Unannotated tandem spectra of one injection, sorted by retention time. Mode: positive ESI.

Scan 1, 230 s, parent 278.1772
91.024,485
105.042,560
115.027,154
117.043,615
129.044,236
155.063,387
178.057,306
179.065,360
191.066,999
192.072,231
193.081,138
203.067,371
204.074,330
205.083,503
217.084,145
218.092,689
233.116,589
278.177,249

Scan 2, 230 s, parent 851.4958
86.066,214
169.113,586
183.130,238
197.110,149
211.127,313
231.154,594
324.218,187
338.125,399
409.203,562
410.205,117
437.198,999
438.200,236
441.303,451
442.306,127
550.286,410
551.288,139
607.308,171
631.343,111

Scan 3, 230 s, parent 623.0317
125.966,45
289.931,76
290.916,46
331.944,126
333.940,43
351.951,89
353.948,50
393.963,215
413.971,144
415.967,133
455.982,176
457.979,64
475.989,217
477.985,373
540.004,999
541.007,94
558.014,336
623.032,921

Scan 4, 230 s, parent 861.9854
70.032,33
86.066,51
169.111,84
189.068,48
211.127,42
231.153,71
338.125,37
409.202,88
437.196,83
441.302,46
550.282,42
812.442,42
858.431,60
858.928,128
859.429,105
859.931,57
860.447,41
861.986,999

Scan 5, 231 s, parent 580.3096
70.032,426
86.066,303
110.043,432
120.054,245
129.077,280
136.050,128
166.064,126
169.112,704
189.069,132
197.109,373
217.120,133
226.138,224
229.137,206
231.155,176
263.126,999
264.129,200
326.160,230
500.281,126

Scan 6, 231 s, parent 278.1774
91.024,496
105.042,578
115.027,167
117.043,657
129.044,234
155.063,383
178.057,337
179.065,368
191.066,999
192.072,251
193.082,149
203.067,373
204.075,332
205.082,557
217.084,132
218.092,709
233.116,587
278.177,218

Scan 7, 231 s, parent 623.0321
287.935,44
289.931,81
291.927,43
331.944,122
351.951,92
353.947,46
373.955,43
393.965,228
413.971,146
415.965,132
455.983,193
457.979,67
475.990,226
477.985,347
540.004,999
541.004,94
558.015,310
623.032,877

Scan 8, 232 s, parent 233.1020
91.024,97
95.019,85
98.948,77
105.043,151
117.042,60
130.975,98
135.056,75
151.051,112
165.033,999
176.065,73
178.058,81
191.066,76
202.061,55
203.067,138
204.072,99
205.082,91
217.081,93
218.094,122

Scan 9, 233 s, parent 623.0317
269.924,59
289.931,95
291.927,51
329.947,56
331.944,147
351.951,91
353.947,57
393.963,261
413.971,172
415.967,152
455.983,208
457.979,74
475.989,268
477.986,395
540.004,999
541.006,99
558.015,360
623.031,880

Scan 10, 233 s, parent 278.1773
91.025,413
105.042,497
115.027,156
117.043,651
129.044,230
155.064,374
178.058,327
179.065,370
191.067,999
192.073,303
193.081,117
203.067,393
204.075,443
205.082,526
217.085,96
218.092,771
233.117,680
278.178,234

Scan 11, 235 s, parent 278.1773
91.024,495
105.041,520
117.044,656
129.045,179
155.063,255
178.057,257
179.064,297
190.058,91
191.066,999
192.071,283
193.082,152
203.067,307
204.073,301
205.082,378
218.091,557
233.117,568
234.120,87
278.179,138

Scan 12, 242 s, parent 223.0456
148.990,50
151.001,69
164.963,51
169.013,60
190.982,833
191.981,64
192.978,72
196.958,85
207.014,568
208.016,80
208.994,999
209.994,87
210.993,122

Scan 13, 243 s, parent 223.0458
73.014,44
150.997,40
169.014,90
178.945,54
190.982,693
191.982,49
192.980,84
196.955,51
207.015,491
208.014,70
208.994,999
209.997,112
210.992,85

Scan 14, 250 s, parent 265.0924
123.018,131
136.998,441
151.016,537
159.057,141
161.000,157
176.063,183
179.013,999
181.029,253
191.051,244
191.087,150
193.030,368
197.026,167
204.059,230
205.067,174
206.040,203
219.048,221
219.085,185
247.082,416

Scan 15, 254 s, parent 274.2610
70.032,40
71.054,26
88.046,105
98.949,24
102.062,68
106.059,140
107.060,20
130.976,26
148.988,27
155.063,24
191.068,38
212.219,26
218.094,19
230.230,21
233.113,30
256.250,195
257.256,19
274.261,999

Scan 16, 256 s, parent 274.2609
70.032,54
88.045,91
102.060,40
106.060,60
117.044,34
130.974,29
155.064,30
191.067,60
203.071,31
212.224,29
233.116,31
235.155,34
256.250,194
274.261,999

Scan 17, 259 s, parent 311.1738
83.020,45
98.947,55
109.001,56
111.016,170
125.035,59
130.975,42
153.031,260
163.090,80
181.100,74
191.088,185
209.100,999
210.106,106
237.096,188

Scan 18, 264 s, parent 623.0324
269.924,52
289.931,87
290.916,50
291.926,51
331.944,137
351.951,95
373.956,54
393.964,257
413.970,155
415.966,139
455.982,214
457.979,78
475.990,250
477.985,374
540.003,999
541.006,95
558.015,338
623.031,882

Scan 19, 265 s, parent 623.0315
125.966,53
289.932,80
290.915,52
331.943,158
333.939,53
351.951,105
373.955,60
393.964,276
413.970,161
415.966,142
455.982,234
457.979,73
475.989,252
477.985,392
540.004,999
541.005,99
558.015,324
623.031,850

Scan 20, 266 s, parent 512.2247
70.033,62
95.020,111
129.077,102
136.052,62
151.015,64
178.030,190
179.012,134
181.026,57
196.042,886
197.039,88
205.067,55
214.053,431
215.056,62
246.094,85
247.082,160
263.127,61
264.108,999
265.112,155

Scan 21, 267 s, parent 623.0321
269.923,63
289.931,87
290.915,53
331.944,160
351.952,105
353.947,52
393.963,272
395.959,52
413.972,181
415.966,157
455.983,228
457.978,73
475.990,262
477.985,410
540.004,999
541.006,98
558.016,346
623.032,843

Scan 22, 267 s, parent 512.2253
95.019,85
123.017,50
129.076,59
178.029,192
179.013,130
196.041,999
197.043,128
205.067,106
214.054,439
215.057,44
218.096,52
231.088,44
246.101,42
247.080,158
264.109,699
265.112,142

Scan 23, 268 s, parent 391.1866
120.055,43
133.010,44
148.988,43
154.993,111
167.031,44
170.988,45
181.045,43
211.061,383
212.061,51
227.061,73
303.094,46
318.117,128
335.121,295
359.158,567
360.164,75
374.183,985
375.187,270
391.187,999

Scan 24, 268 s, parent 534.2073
70.032,131
84.052,57
86.065,52
110.044,62
116.044,54
120.054,88
129.078,133
136.050,124
171.058,61
217.115,95
225.070,48
226.137,76
263.128,48
269.066,66
271.081,999
272.083,119
286.089,214
534.204,244

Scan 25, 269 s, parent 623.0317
269.924,63
287.936,53
289.931,91
290.915,53
331.944,128
351.952,100
373.956,52
393.964,275
413.970,155
415.966,139
455.983,217
457.978,63
475.989,241
477.985,398
540.003,999
541.006,89
558.015,340
623.031,849

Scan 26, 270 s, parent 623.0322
269.924,56
287.934,62
289.932,81
290.916,56
329.948,56
331.945,148
351.952,103
393.964,276
413.970,152
415.967,145
455.983,216
457.979,71
475.989,259
477.986,390
540.005,999
541.006,98
558.014,327
623.032,857

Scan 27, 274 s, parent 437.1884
303.108,49
375.190,13
397.174,263
398.176,60
399.175,19
415.186,38
416.187,15
437.188,999

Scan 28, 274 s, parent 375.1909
179.032,81
211.061,210
302.121,75
319.125,112
343.163,576
344.167,141
358.187,968
359.191,206
360.188,56
375.190,999

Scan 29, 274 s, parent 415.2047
91.025,55
107.058,135
119.059,999
120.060,74
135.055,165

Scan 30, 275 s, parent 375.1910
154.993,52
179.032,84
195.065,43
211.061,184
302.122,68
319.125,106
343.164,631
344.167,176
358.188,999
359.191,205
360.188,54
375.191,917

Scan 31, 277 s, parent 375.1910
154.991,51
179.032,90
195.064,72
211.061,179
287.097,60
302.122,87
319.125,120
343.163,800
344.167,149
358.188,999
359.191,195
360.188,65
375.191,906

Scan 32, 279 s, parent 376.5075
130.976,671
148.989,261
167.002,92
179.029,111
191.004,81
195.066,89
211.061,414
223.034,194
245.929,75
292.975,93
318.229,197
319.130,203
343.165,605
344.166,154
358.187,999
359.193,419
360.188,75

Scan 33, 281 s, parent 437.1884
70.031,66
84.049,56
110.042,55
148.989,116
303.107,102
437.186,999

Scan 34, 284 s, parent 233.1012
65.005,68
82.982,90
95.019,116
129.043,69
130.977,72
135.057,174
141.046,74
151.053,151
157.040,86
159.094,88
165.033,999
166.036,90
172.068,181
175.056,206
176.065,77
200.065,71
204.057,103
217.142,69

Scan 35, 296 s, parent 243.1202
71.920,55
98.032,70
98.946,999
105.039,59
116.959,366
120.054,225
124.058,89
134.973,72
154.051,185
172.088,120

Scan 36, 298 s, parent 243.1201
98.032,66
98.946,999
103.025,58
116.960,289
120.055,314
124.060,78
134.973,165
152.985,57
153.048,69
154.051,233
243.118,52

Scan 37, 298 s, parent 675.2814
95.019,331
193.072,57
226.138,57
229.108,64
231.085,74
257.102,338
273.098,999
274.102,230
299.080,76
299.118,57
341.133,73
391.179,72
435.175,208
485.225,416
486.231,266
547.226,72
563.224,154
613.286,96

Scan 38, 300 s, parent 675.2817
95.019,301
137.034,98
163.017,106
205.031,83
257.102,275
258.104,83
263.129,71
273.099,999
274.102,203
275.112,62
297.104,54
315.120,52
391.180,151
435.176,175
467.163,51
485.226,225
486.238,134
613.283,107

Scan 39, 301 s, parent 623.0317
269.923,55
287.936,46
289.931,82
291.926,46
331.943,149
351.951,77
353.946,44
393.963,257
413.970,154
415.966,131
455.983,197
457.980,71
475.990,251
477.986,387
540.004,999
541.006,93
558.015,324
623.032,849

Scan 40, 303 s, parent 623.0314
269.923,60
287.937,55
289.931,87
331.944,146
351.952,103
353.947,56
393.964,257
395.958,51
413.971,174
415.967,133
455.982,206
457.980,69
475.990,252
477.985,398
540.004,999
541.006,95
558.016,324
623.033,840

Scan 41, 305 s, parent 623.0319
125.966,59
269.924,63
289.932,88
329.949,64
331.944,149
351.951,127
353.947,63
393.963,273
413.970,163
415.966,148
455.983,215
457.979,74
475.990,268
477.985,397
540.004,999
541.007,94
558.016,316
623.032,847

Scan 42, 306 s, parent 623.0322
287.936,54
289.931,103
290.914,55
291.926,59
331.944,150
351.952,117
373.957,66
393.963,260
413.970,163
415.966,145
455.984,214
457.979,78
475.990,250
477.985,413
540.004,999
541.006,96
558.014,355
623.031,824

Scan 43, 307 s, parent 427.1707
67.020,65
95.020,261
137.035,157
179.047,69
205.033,58
212.067,67
213.074,80
214.080,74
227.086,87
228.096,77
231.083,94
245.102,75
255.086,81
271.085,61
273.099,999
274.100,236
299.082,107
315.111,109

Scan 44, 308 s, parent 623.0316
269.924,58
287.935,62
289.931,105
290.916,58
331.943,139
351.951,99
353.947,66
393.963,276
413.971,150
415.966,170
455.983,237
457.978,85
475.990,245
477.985,419
540.003,999
541.005,100
558.015,342
623.031,851

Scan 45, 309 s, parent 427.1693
67.022,87
95.020,547
137.035,122
181.028,93
189.071,71
203.085,75
205.029,70
212.068,69
217.067,80
217.103,150
227.090,167
228.095,75
245.100,83
255.085,83
273.098,999
274.100,115
299.080,163
365.164,128

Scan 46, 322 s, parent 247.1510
70.032,77
98.030,129
107.031,85
120.057,191
124.061,999
148.064,195
154.051,116
165.089,75
172.092,55

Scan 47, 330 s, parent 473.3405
133.055,38
251.032,46
307.096,79
363.163,115
473.340,999

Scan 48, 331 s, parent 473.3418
104.966,51
251.032,120
307.097,120
363.166,100
473.340,999

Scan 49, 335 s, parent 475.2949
90.945,49
104.963,46
251.032,969
252.036,145
307.099,999
308.105,127
363.162,718
364.164,99
473.342,223

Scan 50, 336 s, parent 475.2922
251.032,999
252.036,163
307.098,911
308.101,220
363.163,796
364.168,136
473.339,54

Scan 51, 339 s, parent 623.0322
269.924,56
274.919,49
287.936,52
289.931,81
290.916,50
331.944,159
351.952,90
393.964,267
413.971,152
415.964,126
455.983,231
457.979,73
475.990,247
477.985,402
540.005,999
541.007,108
558.016,359
623.032,941

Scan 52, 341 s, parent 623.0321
269.923,51
289.930,77
291.926,62
331.944,118
351.950,95
353.947,56
373.955,50
393.964,250
413.970,154
415.966,134
455.984,192
457.977,57
475.989,234
477.985,384
540.004,999
541.008,93
558.016,307
623.032,907

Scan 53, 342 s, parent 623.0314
125.966,66
269.924,62
289.930,114
331.943,181
351.951,119
353.945,71
393.962,287
395.961,66
413.971,176
415.966,151
455.982,243
457.978,74
475.989,296
477.985,447
540.004,999
541.005,112
558.014,395
623.032,961

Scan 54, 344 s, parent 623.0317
269.924,62
287.935,63
289.931,85
291.927,67
331.944,170
351.952,113
393.964,255
395.960,65
413.970,209
415.966,159
455.983,219
457.976,67
475.990,283
477.985,386
540.003,999
541.008,92
558.014,366
623.032,834

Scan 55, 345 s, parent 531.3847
251.032,65
307.100,153
308.107,20
363.164,285
364.164,37
419.224,41
531.383,999

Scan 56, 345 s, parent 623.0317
125.966,59
287.935,55
289.931,84
331.944,139
333.938,55
351.952,119
353.948,60
393.964,266
413.971,156
415.965,158
455.982,207
457.980,69
475.989,284
477.985,423
540.004,999
541.007,114
558.015,346
623.032,836

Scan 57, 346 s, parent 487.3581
228.216,24
283.255,25
485.114,108
487.357,999

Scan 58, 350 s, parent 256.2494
74.027,40
88.047,130
102.063,192
116.080,62
186.167,61
256.248,999

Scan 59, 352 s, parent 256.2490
74.027,50
88.043,40
102.062,155
116.079,50
130.097,31
144.114,35
256.249,999

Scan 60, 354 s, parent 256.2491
88.045,161
97.039,38
98.948,33
100.047,37
102.063,143
104.963,38
116.082,58
130.099,35
256.249,999

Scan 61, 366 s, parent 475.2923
104.964,55
186.972,62
251.033,999
252.035,118
307.099,570
308.103,208
363.163,605
364.165,192

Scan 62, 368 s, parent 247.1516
98.031,43
107.032,91
120.056,74
124.061,999
125.064,40
148.065,220
154.052,79
165.090,107

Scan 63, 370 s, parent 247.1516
98.032,69
107.032,123
120.056,79
124.061,999
148.063,137
154.050,64
165.092,107
189.094,46

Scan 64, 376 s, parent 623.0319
269.922,54
287.936,69
289.932,86
311.938,53
329.949,59
331.944,175
351.953,101
393.963,254
413.971,182
415.967,179
455.982,242
457.977,76
475.990,240
477.986,418
540.005,999
541.008,122
558.016,331
623.033,861

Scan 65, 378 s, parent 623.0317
125.966,52
287.935,51
289.932,87
290.915,60
331.944,138
351.950,106
373.956,77
393.964,241
413.970,177
415.966,136
455.982,198
457.980,65
475.990,262
477.986,330
540.004,999
541.008,124
558.015,329
623.032,838

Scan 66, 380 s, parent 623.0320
125.967,66
287.935,58
289.930,82
329.946,62
331.943,153
351.951,99
373.956,56
393.963,270
413.972,199
415.967,149
455.982,240
457.979,67
475.991,269
477.987,416
540.004,999
541.006,104
558.016,304
623.032,925

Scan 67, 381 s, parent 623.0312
269.924,68
287.936,66
289.930,99
290.917,58
331.944,133
351.952,111
353.945,66
393.964,264
413.970,188
415.967,159
455.982,201
457.977,59
475.990,244
477.984,442
540.004,999
541.006,128
558.013,342
623.031,805

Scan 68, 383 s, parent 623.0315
125.967,54
287.936,61
289.931,70
291.926,60
331.943,166
351.951,102
373.956,53
393.963,292
413.969,163
415.967,157
455.982,217
457.979,66
475.989,268
477.984,421
540.004,999
541.008,111
558.015,339
623.031,898

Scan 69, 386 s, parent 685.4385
184.875,38
685.439,999

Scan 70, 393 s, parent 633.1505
123.015,29
172.960,26
184.865,31
214.951,33
281.036,23
299.051,24
329.231,41
355.060,52
356.068,23
357.060,97
358.068,25
573.328,31
631.427,26
633.151,999

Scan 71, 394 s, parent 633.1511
64.944,28
104.966,48
268.984,26
286.999,26
299.050,38
329.234,207
330.237,85
355.065,32
356.061,46
357.057,37
633.150,999

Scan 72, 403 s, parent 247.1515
107.033,109
124.061,999
148.064,309
154.049,45
165.089,61

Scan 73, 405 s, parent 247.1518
83.029,58
107.033,106
124.061,999
148.064,231
165.093,60
189.095,46

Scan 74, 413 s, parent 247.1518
107.032,108
124.061,999
125.064,40
148.063,424
165.092,130

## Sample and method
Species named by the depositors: Skin microbe isolates
Acquired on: impact HD
Run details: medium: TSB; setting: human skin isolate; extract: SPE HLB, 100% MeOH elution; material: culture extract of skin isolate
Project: Human Skin Microbiome Isolates
Keywords: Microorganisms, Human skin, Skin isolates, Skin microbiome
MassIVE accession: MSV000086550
